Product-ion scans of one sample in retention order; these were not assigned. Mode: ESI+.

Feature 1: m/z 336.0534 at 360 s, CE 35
	89.0594; 1.00
	71.0369; 0.75
	197.0953; 0.62
	56.9759; 0.53
	251.8103; 0.48
	318.2545; 0.48
	115.0856; 0.47

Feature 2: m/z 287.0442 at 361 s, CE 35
	158.8160; 1.00
	251.7828; 0.92
	107.9939; 0.81
	110.0396; 0.70
	63.0217; 0.65

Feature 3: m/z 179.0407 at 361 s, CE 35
	73.0281; 1.00
	71.0841; 0.91
	48.9891; 0.86
	49.8987; 0.73
	91.9588; 0.68
	88.9483; 0.66

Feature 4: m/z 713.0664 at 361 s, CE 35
	179.0404; 1.00
	177.0434; 0.90
	285.0468; 0.36
	338.0498; 0.29
	340.0468; 0.26
	181.0375; 0.23
	287.0439; 0.19
	283.0497; 0.14
	336.0529; 0.10
	342.0439; 0.04

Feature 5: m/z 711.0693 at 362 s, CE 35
	177.0431; 1.00
	179.0401; 0.67
	285.0464; 0.49
	283.0493; 0.38
	338.0495; 0.33
	336.0526; 0.16
	287.0436; 0.12
	340.0466; 0.10
	71.0367; 0.07
	181.0370; 0.06

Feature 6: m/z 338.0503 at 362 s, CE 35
	71.0368; 1.00
	89.8739; 0.50
	237.2327; 0.49
	165.1959; 0.45
	78.8781; 0.44

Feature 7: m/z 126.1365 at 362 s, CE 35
	80.1307; 1.00
	62.0979; 0.31
	62.0885; 0.04

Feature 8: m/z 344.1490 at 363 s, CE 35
	57.9240; 1.00
	57.9847; 1.00
	250.0582; 0.98
	61.9136; 0.90

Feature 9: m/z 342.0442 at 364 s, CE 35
	213.8271; 1.00
	330.7569; 0.91
	279.2725; 0.84
	52.0527; 0.76
	108.1332; 0.75
	54.0747; 0.69

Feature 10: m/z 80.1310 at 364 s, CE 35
	62.0884; 1.00
	44.0463; 0.39
	60.0743; 0.24
	61.0916; 0.21

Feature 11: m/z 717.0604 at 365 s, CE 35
	179.0401; 1.00
	287.0435; 0.61
	181.0371; 0.55
	285.0465; 0.41
	177.0431; 0.39
	289.0406; 0.30
	340.0465; 0.25
	342.0435; 0.21
	71.0367; 0.10
	338.0495; 0.09
	283.0491; 0.07
	183.0343; 0.06
	73.0338; 0.06
	344.0409; 0.05

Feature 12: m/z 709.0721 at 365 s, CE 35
	177.0434; 1.00
	283.0498; 0.59
	285.0469; 0.38
	179.0405; 0.28
	336.0529; 0.19
	338.0501; 0.16
	71.0369; 0.12
	88.0635; 0.08
	230.0467; 0.05

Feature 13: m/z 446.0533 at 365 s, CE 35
	71.0367; 1.00
	179.0400; 0.85
	88.0634; 0.73
	177.0434; 0.45
	90.0605; 0.37
	181.0370; 0.35
	219.0579; 0.33
	395.8243; 0.32
	103.0386; 0.31
	105.1266; 0.31
	86.9612; 0.31
	116.1220; 0.29
	411.8974; 0.28
	177.8860; 0.27

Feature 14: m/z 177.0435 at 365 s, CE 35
	50.7252; 1.00
	57.5106; 0.63
	80.7618; 0.63
	42.2948; 0.60
	62.1277; 0.60
	166.6562; 0.60
	41.4614; 0.60
	56.9478; 0.57
	125.1911; 0.54
	48.9661; 0.52

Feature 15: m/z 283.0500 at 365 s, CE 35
	77.0958; 1.00
	181.8722; 1.00
	66.9847; 0.96
	64.0944; 0.81

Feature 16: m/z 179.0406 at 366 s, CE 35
	45.0333; 1.00
	73.0281; 0.97
	120.0804; 0.55
	51.9849; 0.48
	149.0988; 0.47
	75.9433; 0.44

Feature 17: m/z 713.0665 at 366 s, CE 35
	179.0402; 1.00
	177.0431; 0.85
	285.0465; 0.77
	287.0436; 0.40
	338.0496; 0.38
	283.0494; 0.31
	340.0465; 0.31
	181.0372; 0.20
	71.0368; 0.11
	336.0528; 0.08
	289.0403; 0.06
	342.0436; 0.05
	339.0486; 0.05

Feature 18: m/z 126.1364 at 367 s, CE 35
	62.0884; 1.00
	81.0444; 0.49
	49.9696; 0.46
	41.0384; 0.44
	61.0915; 0.42
	123.0645; 0.38
	117.0964; 0.38
	97.8554; 0.37
	53.0301; 0.36

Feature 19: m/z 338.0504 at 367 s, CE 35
	253.1039; 1.00
	69.0695; 0.58
	81.0696; 0.58
	229.7518; 0.57
	196.1443; 0.57
	284.1218; 0.55
	150.0280; 0.52
	264.9864; 0.52
	88.0634; 0.43

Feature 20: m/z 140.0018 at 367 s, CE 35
	98.9839; 1.00
	83.0601; 0.79
	57.9345; 0.62
	109.0913; 0.61

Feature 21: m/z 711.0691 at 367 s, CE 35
	177.0430; 1.00
	285.0463; 0.69
	179.0400; 0.63
	283.0492; 0.50
	338.0496; 0.27
	287.0435; 0.17
	336.0526; 0.15
	71.0366; 0.13
	88.0632; 0.09
	340.0463; 0.08
	181.0371; 0.06

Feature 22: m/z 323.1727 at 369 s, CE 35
	59.0601; 1.00

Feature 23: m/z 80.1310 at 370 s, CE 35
	62.0884; 1.00
	44.0463; 0.34
	60.0743; 0.21
	57.0851; 0.17
	40.9085; 0.15

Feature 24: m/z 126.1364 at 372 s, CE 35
	62.0885; 1.00
	81.0443; 0.38
	88.0346; 0.33
	109.0757; 0.33
	56.0274; 0.31
	88.9394; 0.31
	104.1181; 0.31

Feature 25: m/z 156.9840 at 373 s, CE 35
	74.9305; 1.00
	70.0649; 0.66
	126.8722; 0.30
	58.0650; 0.30
	81.8711; 0.27
	66.9103; 0.27
	147.0151; 0.26

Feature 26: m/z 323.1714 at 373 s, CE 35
	59.0601; 1.00
	178.2849; 0.22
	178.2944; 0.08
	50.7250; 0.07

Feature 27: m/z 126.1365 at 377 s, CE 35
	62.0885; 1.00
	109.0758; 0.49
	108.0443; 0.37
	80.0493; 0.34
	109.0273; 0.31

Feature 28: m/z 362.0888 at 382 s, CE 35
	59.0601; 1.00
	277.1035; 0.05

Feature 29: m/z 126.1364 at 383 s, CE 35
	62.0885; 1.00
	61.0917; 0.59
	108.0439; 0.37
	50.9352; 0.31
	76.0632; 0.30

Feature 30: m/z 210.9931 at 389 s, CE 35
	151.1228; 1.00
	95.0601; 0.60
	193.1330; 0.56
	43.0176; 0.47
	134.9718; 0.43
	109.1006; 0.37
	54.9835; 0.33

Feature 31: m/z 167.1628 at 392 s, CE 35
	121.0837; 1.00
	104.0572; 0.33
	94.0728; 0.07
	79.0539; 0.05

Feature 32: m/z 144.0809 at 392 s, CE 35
	103.0538; 1.00
	95.0487; 0.26
	144.0802; 0.24
	77.0382; 0.14
	117.0695; 0.08
	84.0804; 0.07
	115.0538; 0.06
	91.0538; 0.05
	58.0648; 0.05
	105.0444; 0.04

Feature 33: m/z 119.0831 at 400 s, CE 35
	59.0682; 1.00
	58.0649; 0.69
	60.0760; 0.62
	59.0727; 0.45

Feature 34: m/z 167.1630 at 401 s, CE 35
	121.0836; 1.00
	104.0571; 0.31
	42.0336; 0.10
	94.0728; 0.07
	121.1570; 0.05
	79.0538; 0.04

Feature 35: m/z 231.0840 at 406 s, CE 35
	231.0836; 1.00
	191.9610; 0.13
	215.7866; 0.12
	52.9511; 0.12

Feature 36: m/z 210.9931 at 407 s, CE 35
	193.1331; 1.00
	95.0601; 0.97
	81.0695; 0.88
	134.9720; 0.84
	135.9562; 0.64
	68.0177; 0.59
	154.9869; 0.56
	54.9561; 0.54
	52.8981; 0.53
	71.1039; 0.53
	54.9520; 0.51

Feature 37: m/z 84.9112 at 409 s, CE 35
	84.9109; 1.00
	43.0177; 0.09
	42.0336; 0.02
	43.0370; 0.02
	56.0493; 0.01

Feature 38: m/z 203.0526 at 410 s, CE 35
	120.9647; 1.00
	46.9680; 0.85
	143.0255; 0.77
	102.9541; 0.74
	100.1118; 0.71
	160.1398; 0.61
	65.9573; 0.56

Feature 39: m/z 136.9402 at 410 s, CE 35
	46.0444; 1.00
	109.1222; 0.94
	54.9931; 0.81

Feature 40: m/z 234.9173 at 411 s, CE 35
	86.0961; 1.00
	136.9397; 0.94

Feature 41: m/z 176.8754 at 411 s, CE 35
	176.8748; 1.00
	118.0861; 0.09
	95.9154; 0.07
	78.9918; 0.07

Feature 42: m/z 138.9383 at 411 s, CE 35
	40.9611; 1.00

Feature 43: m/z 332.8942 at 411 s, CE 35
	136.9398; 1.00

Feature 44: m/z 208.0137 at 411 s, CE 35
	178.2856; 1.00
	178.2952; 0.39
	50.7260; 0.34
	94.2960; 0.27
	41.2253; 0.24
	109.7422; 0.24
	195.5205; 0.24
	136.5598; 0.24
	133.3515; 0.23
	61.3473; 0.23
	91.0580; 0.23
	56.0550; 0.23
	42.5614; 0.21
	113.4161; 0.21

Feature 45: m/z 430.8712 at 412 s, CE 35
	136.9399; 1.00
	234.9171; 0.36

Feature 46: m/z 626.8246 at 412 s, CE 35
	136.9400; 1.00
	234.9171; 0.64
	332.8940; 0.35

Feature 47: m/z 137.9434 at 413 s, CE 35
	133.3301; 1.00
	53.1340; 0.94
	128.6727; 0.94
	61.8882; 0.91
	47.4103; 0.90
	66.2802; 0.88
	47.5703; 0.86
	63.7097; 0.85
	70.7931; 0.85
	49.7588; 0.84
	76.6067; 0.83
	133.8975; 0.83
	126.2801; 0.81
	45.7608; 0.80

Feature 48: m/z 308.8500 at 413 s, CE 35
	112.8953; 1.00
	136.9398; 0.05

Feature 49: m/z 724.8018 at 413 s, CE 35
	136.9400; 1.00
	332.8940; 0.79
	234.9171; 0.78
	430.8709; 0.08

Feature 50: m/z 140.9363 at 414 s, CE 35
	40.9611; 1.00

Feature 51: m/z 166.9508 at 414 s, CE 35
	121.0836; 1.00
	104.0572; 0.29
	40.9611; 0.18
	99.0998; 0.14
	118.9332; 0.14
	74.0326; 0.13
	51.9672; 0.13
	71.9069; 0.13

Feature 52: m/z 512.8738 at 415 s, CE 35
	136.9399; 1.00
	234.9171; 0.33
	218.9430; 0.17
	316.9200; 0.09

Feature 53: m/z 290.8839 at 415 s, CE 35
	94.9292; 1.00

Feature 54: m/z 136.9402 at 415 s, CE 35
	50.7255; 1.00
	44.7567; 0.86
	100.3760; 0.80
	69.3169; 0.76
	91.5023; 0.74
	95.5724; 0.74
	54.4557; 0.72
	74.9030; 0.72
	53.2388; 0.70
	70.0587; 0.70
	71.3288; 0.67

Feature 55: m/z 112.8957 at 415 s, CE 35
	112.8953; 1.00
	96.0553; 0.49
	69.0445; 0.27
	70.0648; 0.18
	57.9846; 0.16
	107.8909; 0.16
	76.9222; 0.16
	88.0555; 0.16
	54.9180; 0.15

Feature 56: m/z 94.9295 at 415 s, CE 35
	94.9292; 1.00
	54.0336; 0.47
	68.0492; 0.21
	67.0540; 0.21
	49.0588; 0.13

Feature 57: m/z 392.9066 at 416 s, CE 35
	136.9398; 1.00
	294.9289; 0.29
	114.8928; 0.20
	149.0229; 0.10
	112.8955; 0.08
	196.9608; 0.07
	196.9430; 0.06
	76.9192; 0.06
	122.0941; 0.05
	176.8756; 0.05
	144.9789; 0.05
	106.0422; 0.05
	106.8941; 0.05
	246.2747; 0.04

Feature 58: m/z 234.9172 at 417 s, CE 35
	86.0961; 1.00
	136.9398; 0.09
	58.0649; 0.04

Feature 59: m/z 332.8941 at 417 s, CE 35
	136.9397; 1.00

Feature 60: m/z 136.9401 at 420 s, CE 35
	94.0648; 1.00
	91.0540; 0.95
	92.0574; 0.53
	59.9647; 0.44
	109.0994; 0.40

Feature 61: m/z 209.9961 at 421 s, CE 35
	87.0437; 1.00
	43.0176; 0.40
	45.0334; 0.35
	151.1226; 0.32
	132.0035; 0.31

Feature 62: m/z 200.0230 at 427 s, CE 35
	73.9559; 1.00
	98.9750; 0.76
	57.9346; 0.60
	105.8764; 0.41
	74.0964; 0.41
	125.0423; 0.38
	177.1055; 0.38
	70.0312; 0.38

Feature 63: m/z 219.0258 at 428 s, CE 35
	165.9796; 1.00
	134.1036; 0.91
	143.8905; 0.87
	123.0475; 0.83
	154.9832; 0.82
	51.0008; 0.81

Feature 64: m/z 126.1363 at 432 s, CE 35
	62.0884; 1.00
	61.0916; 0.29
	126.1359; 0.18
	42.0416; 0.17
	65.0865; 0.15
	48.0744; 0.12
	60.0743; 0.11
	58.0697; 0.09
	81.0444; 0.07
	44.0462; 0.06
	60.0855; 0.04
	80.0492; 0.04

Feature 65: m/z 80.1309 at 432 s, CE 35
	62.0884; 1.00
	44.0462; 0.33
	60.0743; 0.25
	42.0416; 0.09
	61.0916; 0.07
	48.0743; 0.05

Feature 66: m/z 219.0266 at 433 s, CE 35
	65.9497; 1.00
	57.9313; 0.95
	203.9883; 0.93
	170.1675; 0.88
	48.9909; 0.88
	131.0002; 0.86

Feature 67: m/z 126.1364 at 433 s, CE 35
	63.0918; 1.00
	62.0884; 0.77
	62.0950; 0.48
	61.0917; 0.29
	81.0445; 0.19
	75.0217; 0.18
	93.9170; 0.18
	104.9176; 0.17
	100.9453; 0.17
	76.0426; 0.16

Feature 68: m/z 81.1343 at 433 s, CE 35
	62.0884; 1.00
	63.0918; 0.87
	44.0462; 0.50
	60.0743; 0.33
	61.0777; 0.21
	45.0495; 0.19
	42.0416; 0.13
	43.0449; 0.12
	48.0745; 0.06
	61.0917; 0.05
	58.0700; 0.04

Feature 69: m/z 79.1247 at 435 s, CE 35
	61.0916; 1.00
	79.1244; 0.94
	61.0821; 0.43
	62.0884; 0.21
	62.0978; 0.16
	44.0462; 0.11
	59.0681; 0.10
	50.7257; 0.09
	60.0744; 0.09
	64.2214; 0.07
	51.1667; 0.06
	68.9209; 0.06
	43.0400; 0.06
	41.2857; 0.06

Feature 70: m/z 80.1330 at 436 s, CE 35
	62.0884; 1.00
	44.0462; 0.31
	60.0743; 0.25
	42.0416; 0.09
	61.0916; 0.07
	48.0744; 0.04

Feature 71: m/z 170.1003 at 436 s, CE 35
	170.1002; 1.00
	62.9816; 0.01
	92.9175; 0.01
	70.0649; 0.01
	61.9030; 0.01
	45.0406; 0.01

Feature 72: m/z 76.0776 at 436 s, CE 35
	58.0649; 1.00
	59.0727; 0.42
	76.0753; 0.17

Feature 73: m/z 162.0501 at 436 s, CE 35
	162.0495; 1.00
	50.7259; 0.02
	58.8889; 0.02
	114.5211; 0.02
	45.6726; 0.02
	67.3102; 0.02
	141.3654; 0.02
	60.6935; 0.02
	153.9218; 0.02
	48.8047; 0.02
	99.3892; 0.02
	63.1155; 0.02
	157.7398; 0.02
	70.5713; 0.02

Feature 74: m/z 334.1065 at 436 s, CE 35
	170.1003; 1.00

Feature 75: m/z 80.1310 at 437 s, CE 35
	62.0884; 1.00
	44.0462; 0.34
	60.0743; 0.26
	42.0416; 0.08
	61.0916; 0.06
	48.0744; 0.05

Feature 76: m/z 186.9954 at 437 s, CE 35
	104.9919; 1.00

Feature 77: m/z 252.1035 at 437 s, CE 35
	170.1002; 1.00

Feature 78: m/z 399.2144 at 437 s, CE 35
	170.0999; 1.00

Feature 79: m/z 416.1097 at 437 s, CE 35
	170.0999; 1.00
	334.1058; 0.04

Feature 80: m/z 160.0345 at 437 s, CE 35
	160.0340; 1.00
	73.0840; 0.03
	50.9672; 0.03
	67.9966; 0.02
	60.0451; 0.02

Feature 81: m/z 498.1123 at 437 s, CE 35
	170.1000; 1.00
	334.1060; 0.14
	252.1030; 0.04

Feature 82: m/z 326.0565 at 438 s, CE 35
	162.0500; 1.00
	162.0137; 0.06

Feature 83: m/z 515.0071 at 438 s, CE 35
	104.9922; 1.00
	268.9984; 0.93
	186.9953; 0.81

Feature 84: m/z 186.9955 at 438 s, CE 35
	104.9919; 1.00
	105.9953; 0.79
	90.8677; 0.19
	84.0072; 0.18
	158.9611; 0.18

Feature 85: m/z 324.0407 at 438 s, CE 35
	160.0340; 1.00

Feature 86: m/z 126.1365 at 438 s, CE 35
	62.0884; 1.00
	61.0916; 0.31
	42.0415; 0.14
	65.0865; 0.11
	48.0744; 0.10
	60.0743; 0.08
	44.0461; 0.08
	126.1360; 0.07
	58.0697; 0.07

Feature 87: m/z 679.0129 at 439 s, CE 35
	268.9982; 1.00
	186.9952; 0.80
	104.9921; 0.68
	433.0039; 0.30
	351.0011; 0.11

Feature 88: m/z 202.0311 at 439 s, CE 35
	141.9983; 1.00
	62.9814; 0.51
	105.0032; 0.39
	87.9766; 0.25
	161.0378; 0.12
	138.0173; 0.10
	68.9964; 0.10
	200.1044; 0.09
	154.1598; 0.09
	123.8502; 0.09
	51.0668; 0.09
	169.0367; 0.08
	62.0029; 0.08

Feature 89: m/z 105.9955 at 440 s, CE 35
	44.1243; 1.00
	65.3964; 0.99
	47.9300; 0.97
	49.1257; 0.96
	45.7347; 0.95
	58.6235; 0.82
	55.9007; 0.82

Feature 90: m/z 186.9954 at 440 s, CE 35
	104.9921; 1.00
	77.0561; 0.74
	129.0355; 0.66
	55.0622; 0.65

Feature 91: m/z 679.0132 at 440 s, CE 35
	268.9984; 1.00
	104.9922; 0.97
	186.9953; 0.94
	270.0017; 0.53
	187.9988; 0.27
	434.0074; 0.24
	433.0042; 0.19
	105.9955; 0.11
	351.0015; 0.08
	352.0044; 0.06

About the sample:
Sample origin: Homo sapiens
MS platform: Thermo Orbitrap Fusion Lumos Tribrid
Material: bone marrow serum
Method: HILIC positive
Clinical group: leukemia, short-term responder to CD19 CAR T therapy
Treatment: CD19 CAR T cell therapy
Time: day 28 after CAR T infusion
Sample: outcome: Short term responders
Dataset: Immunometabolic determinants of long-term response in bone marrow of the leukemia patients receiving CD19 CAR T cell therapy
